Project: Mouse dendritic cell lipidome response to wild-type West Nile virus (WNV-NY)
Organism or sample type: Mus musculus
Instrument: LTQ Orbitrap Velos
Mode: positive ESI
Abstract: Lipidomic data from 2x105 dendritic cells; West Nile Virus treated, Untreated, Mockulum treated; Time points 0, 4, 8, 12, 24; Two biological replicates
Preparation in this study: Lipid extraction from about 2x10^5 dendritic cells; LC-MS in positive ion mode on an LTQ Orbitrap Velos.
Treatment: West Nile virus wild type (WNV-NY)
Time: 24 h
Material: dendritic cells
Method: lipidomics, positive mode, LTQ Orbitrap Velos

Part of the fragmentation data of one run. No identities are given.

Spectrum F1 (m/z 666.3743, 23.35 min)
strong (>30%): 509.189 621.315
medium (5-30%): 271.208 279.117 335.180 453.126 565.252
weak (<5%): 433.158

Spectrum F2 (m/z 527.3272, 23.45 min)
strong (>30%): 191.084 398.142 454.124 510.311
medium (5-30%): 135.015 509.489

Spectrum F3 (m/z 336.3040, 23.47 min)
strong (>30%): 319.270
medium (5-30%): 264.311 280.182 290.878 295.173 301.293 318.281
weak (<5%): 300.260

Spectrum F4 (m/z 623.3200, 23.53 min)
strong (>30%): 417.178 511.253 567.297
medium (5-30%): 272.193 273.331 335.283 336.250 361.093 433.227 434.218 435.198 510.262 566.339 614.652
weak (<5%): 242.251 271.232 337.309 605.421

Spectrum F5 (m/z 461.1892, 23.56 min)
strong (>30%): 433.189
medium (5-30%): 335.192 405.140
weak (<5%): 433.862

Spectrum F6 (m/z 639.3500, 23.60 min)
strong (>30%): 583.254
medium (5-30%): 394.092 395.097 526.187 527.190 554.264 582.251
weak (<5%): 433.159

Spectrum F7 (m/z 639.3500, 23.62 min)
strong (>30%): 583.280
medium (5-30%): 433.182 582.353 621.208 622.311
weak (<5%): 527.309 584.276

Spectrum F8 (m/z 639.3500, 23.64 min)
strong (>30%): 583.277
medium (5-30%): 582.325 621.463 622.393

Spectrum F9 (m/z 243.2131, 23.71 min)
strong (>30%): 145.063 147.050 159.158 161.164 173.097 187.117 201.161 215.204
medium (5-30%): 119.059 121.095 123.138 131.062 133.079 135.027 149.138 175.115
weak (<5%): 163.212 225.150

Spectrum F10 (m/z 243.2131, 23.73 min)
strong (>30%): 145.101 147.081 159.092 161.135 173.125 187.139 201.137 215.177
medium (5-30%): 95.091 105.119 109.146 119.100 121.110 131.077 133.036 135.094 149.181 175.128

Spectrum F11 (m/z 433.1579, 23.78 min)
strong (>30%): 321.013 377.102
medium (5-30%): 215.147 223.016 245.008 279.103 335.234 415.400
weak (<5%): 323.017

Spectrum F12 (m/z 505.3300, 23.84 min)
strong (>30%): 375.173 376.179 432.241
medium (5-30%): 106.941 320.121 431.236 488.303
weak (<5%): 154.807 161.931 182.086 269.184 465.567 484.938

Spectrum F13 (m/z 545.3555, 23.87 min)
strong (>30%): 316.303 317.263 486.430 527.478
medium (5-30%): 248.280 283.328 296.171 315.196 334.339 351.368 357.320 393.201 422.484 442.340 469.562 489.129 499.514 503.541 509.899 517.335 521.191 528.480

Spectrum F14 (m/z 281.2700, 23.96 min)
strong (>30%): 246.194 264.200
medium (5-30%): 263.279

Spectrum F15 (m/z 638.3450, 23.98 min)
strong (>30%): 582.251
medium (5-30%): 393.090 394.093 525.185 526.188 581.247

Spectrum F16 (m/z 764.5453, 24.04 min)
strong (>30%): 375.175
medium (5-30%): 133.086 283.266 284.269 319.112 431.243
weak (<5%): 261.221 365.052 469.229

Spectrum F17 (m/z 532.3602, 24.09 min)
strong (>30%): 375.175 431.238 487.301
medium (5-30%): 532.359

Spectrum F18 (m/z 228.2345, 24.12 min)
strong (>30%): 102.048 200.161 210.148 211.129
medium (5-30%): 74.063 128.095 137.939 144.091 148.125 150.071 151.002 154.108 158.155 166.033 168.178 172.164 175.197 185.184 192.989 221.909

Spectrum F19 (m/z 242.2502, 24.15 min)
strong (>30%): 210.131
medium (5-30%): 88.055 102.109 116.150 127.993 142.079 147.070 159.144 200.230 224.162
weak (<5%): 58.089 192.214

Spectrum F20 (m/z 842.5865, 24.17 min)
strong (>30%): 311.321 657.377 713.440 786.414 787.449 824.639 825.615
medium (5-30%): 447.436 529.225 594.884 614.578 631.209 640.698 693.313 725.578 784.277 785.501 797.034 797.985 806.811 807.934 831.711

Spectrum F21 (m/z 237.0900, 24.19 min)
strong (>30%): 116.969 195.038
medium (5-30%): 134.980

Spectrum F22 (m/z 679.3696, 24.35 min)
strong (>30%): 623.316 662.482
medium (5-30%): 197.018 220.198 246.084 313.760 376.255 382.278 387.224 454.204 508.312 567.185 603.413 605.462 617.549 621.439 637.529 644.360 647.348 649.530 661.407 667.962

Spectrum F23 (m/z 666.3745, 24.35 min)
strong (>30%): 509.190 621.315
medium (5-30%): 271.208 279.117 335.180 453.127 565.252
weak (<5%): 433.157

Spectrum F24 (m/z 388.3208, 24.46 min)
strong (>30%): 370.290 371.266 388.316
medium (5-30%): 260.162 299.209 315.333 325.249 332.279 333.160 343.153 347.192 359.315 372.211
weak (<5%): 227.216 255.028 275.171

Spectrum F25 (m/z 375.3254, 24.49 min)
strong (>30%): 263.049 319.112

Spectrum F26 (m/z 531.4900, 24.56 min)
strong (>30%): 375.175 431.238 487.301

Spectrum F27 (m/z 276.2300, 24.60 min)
strong (>30%): 259.178
medium (5-30%): 231.227 241.205 258.228
weak (<5%): 135.119 161.163

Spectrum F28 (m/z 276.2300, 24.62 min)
strong (>30%): 259.242
medium (5-30%): 161.074 231.256 241.201 258.269

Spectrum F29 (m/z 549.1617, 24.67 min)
strong (>30%): 116.965
medium (5-30%): 493.133 531.534
weak (<5%): 433.161

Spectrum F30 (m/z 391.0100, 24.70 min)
strong (>30%): 117.011 391.014
medium (5-30%): 147.022 165.033 244.999 324.966 361.003
weak (<5%): 306.956
